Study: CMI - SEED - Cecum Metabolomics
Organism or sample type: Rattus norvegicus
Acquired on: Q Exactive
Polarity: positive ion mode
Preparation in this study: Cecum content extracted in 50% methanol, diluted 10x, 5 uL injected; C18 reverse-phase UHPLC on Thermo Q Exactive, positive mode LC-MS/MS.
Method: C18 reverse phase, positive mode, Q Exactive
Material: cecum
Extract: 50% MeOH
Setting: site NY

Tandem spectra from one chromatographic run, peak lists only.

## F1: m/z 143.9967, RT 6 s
84.9597,100|97.0076,12|102.9483,5|102.9701,17|120.0235,35|120.9805,3|121.9662,10|122.0192,46|125.9635,2

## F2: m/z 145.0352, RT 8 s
84.9597,23|97.0076,7|104.0086,2|121.9664,16|122.0191,100|145.0350,2

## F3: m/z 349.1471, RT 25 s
109.8675,5|132.8893,6|217.0683,21|298.3663,6|349.1472,100

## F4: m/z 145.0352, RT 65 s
84.9597,18|97.0077,7|98.0599,2|104.0088,2|118.0648,10|121.9661,10|122.0192,100

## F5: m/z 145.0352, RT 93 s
84.9597,19|97.0079,8|102.9707,2|104.0087,5|120.0239,2|121.9659,10|122.0191,100

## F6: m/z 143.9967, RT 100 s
78.9973,3|84.9597,100|97.0076,21|102.0128,6|102.9702,17|120.0233,48|120.9807,6|121.9663,7|122.0191,55

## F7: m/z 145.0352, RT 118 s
62.9295,2|84.9598,19|97.0078,10|121.9662,19|122.0192,100

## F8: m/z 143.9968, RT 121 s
78.9974,3|84.9598,100|97.0077,18|102.0130,7|102.9702,15|120.0236,65|120.9807,2|121.9661,14|122.0192,54

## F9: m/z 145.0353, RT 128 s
84.9598,15|97.0075,7|121.9659,23|122.0191,100

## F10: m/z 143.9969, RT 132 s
60.9869,3|78.9971,6|84.9597,100|97.0076,20|102.0129,3|102.9703,12|103.9556,2|120.0235,64|120.9807,2|121.9660,14|122.0191,64

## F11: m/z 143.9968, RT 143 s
56.9653,2|62.9294,3|78.9971,2|84.9597,100|97.0075,27|102.0129,10|102.9703,16|103.9551,3|120.0234,73|120.9807,4|121.9660,22|122.0191,87

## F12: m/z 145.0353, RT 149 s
62.9294,5|84.9598,13|97.0076,7|104.0086,2|121.9662,19|122.0191,100

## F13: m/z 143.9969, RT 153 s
60.9868,3|62.9292,3|78.9971,9|84.9597,100|86.0967,2|97.0075,23|98.0597,2|102.0128,4|102.9702,14|103.9553,4|104.0089,2|120.0235,65|120.9806,3|121.9661,24|122.0191,77

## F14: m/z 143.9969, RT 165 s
60.9581,7|60.9868,3|62.9294,2|71.9521,2|78.9971,11|84.9597,100|97.0075,27|102.0129,4|102.9702,11|104.0084,7|120.0235,89|120.9647,3|121.0271,3|121.9660,24|122.0191,97|128.0621,4

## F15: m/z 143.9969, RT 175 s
56.9651,2|60.9579,3|60.9868,3|62.9293,4|78.9972,7|84.9597,100|97.0075,28|102.0131,8|102.9701,17|103.9553,4|106.8604,2|120.0234,83|120.9806,2|121.0271,2|121.9660,36|122.0191,95

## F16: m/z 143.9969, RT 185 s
60.9582,4|62.9293,3|78.9972,6|84.9597,89|97.0076,28|102.0129,10|102.9703,15|103.0542,2|120.0235,73|121.9662,33|122.0192,100

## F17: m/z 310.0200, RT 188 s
139.0495,7|228.0473,100|229.0545,34|230.9720,6|310.0206,23

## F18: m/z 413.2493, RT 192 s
107.0492,11|149.1096,8|182.1173,59|205.1377,8|247.1805,9|307.1997,16|359.9272,9|413.2507,100

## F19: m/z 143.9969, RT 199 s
60.9580,8|62.9294,8|78.9972,7|84.9597,82|97.0076,27|102.0129,4|102.9702,15|103.9552,4|117.0694,4|120.0234,83|120.9650,3|120.9808,4|121.9660,43|122.0191,100

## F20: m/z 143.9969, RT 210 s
60.9581,7|60.9867,3|62.9294,4|78.9970,6|79.0181,3|84.9597,80|97.0075,24|102.0127,9|102.9702,13|103.0543,2|103.9559,3|120.0235,74|120.9654,3|120.9809,3|121.9660,32|122.0191,100

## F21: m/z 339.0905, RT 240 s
62.9821,6|87.9771,6|90.9766,100|123.8757,5|188.8431,6|211.1800,5|271.1035,50|296.8473,5|301.2729,5|311.0934,9

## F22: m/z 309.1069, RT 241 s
159.0397,12|228.0493,7|229.1219,6|251.1804,7|281.2280,8|291.2122,8|309.1066,100

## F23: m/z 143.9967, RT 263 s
56.9652,2|60.9580,4|60.9868,2|62.9294,10|70.0127,4|78.9971,4|79.0180,24|84.9597,57|88.0232,8|97.0076,16|102.0128,4|102.9701,8|103.9557,3|120.0235,40|121.9661,59|122.0192,100|128.0619,2

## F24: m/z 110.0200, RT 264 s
67.0546,27|77.9990,16|83.0605,4|87.0040,100|91.0604,4|91.8853,4|96.0091,9|104.9163,3

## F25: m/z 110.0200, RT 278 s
67.0545,19|68.0496,3|73.9710,2|77.9990,18|81.0699,5|86.0068,2|87.0041,100|89.1238,2|96.0093,9

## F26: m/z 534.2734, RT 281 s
312.7722,5|408.2975,6|429.2316,12|447.2409,42|465.2526,100|466.2548,12

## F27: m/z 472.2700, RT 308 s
63.0752,3|71.9669,3|80.9479,77|108.9991,3|133.1024,4|229.2175,4|340.7173,4|413.2360,17|431.2445,77|432.2454,5|449.2579,100|450.2599,14

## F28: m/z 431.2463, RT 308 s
64.9088,46|83.9895,48|91.9081,42|108.8531,56|109.1012,67|160.1121,53|168.1117,65|212.2692,51|395.2229,72|413.2305,100|413.2710,73

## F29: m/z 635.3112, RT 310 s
75.0222,7|114.1538,7|224.0590,33|331.1335,26|349.1438,100|350.1484,11|354.6568,8|367.1547,28|433.2431,8|510.2267,11

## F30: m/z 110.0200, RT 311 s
67.0545,6|77.9988,12|87.0040,100|96.0093,8
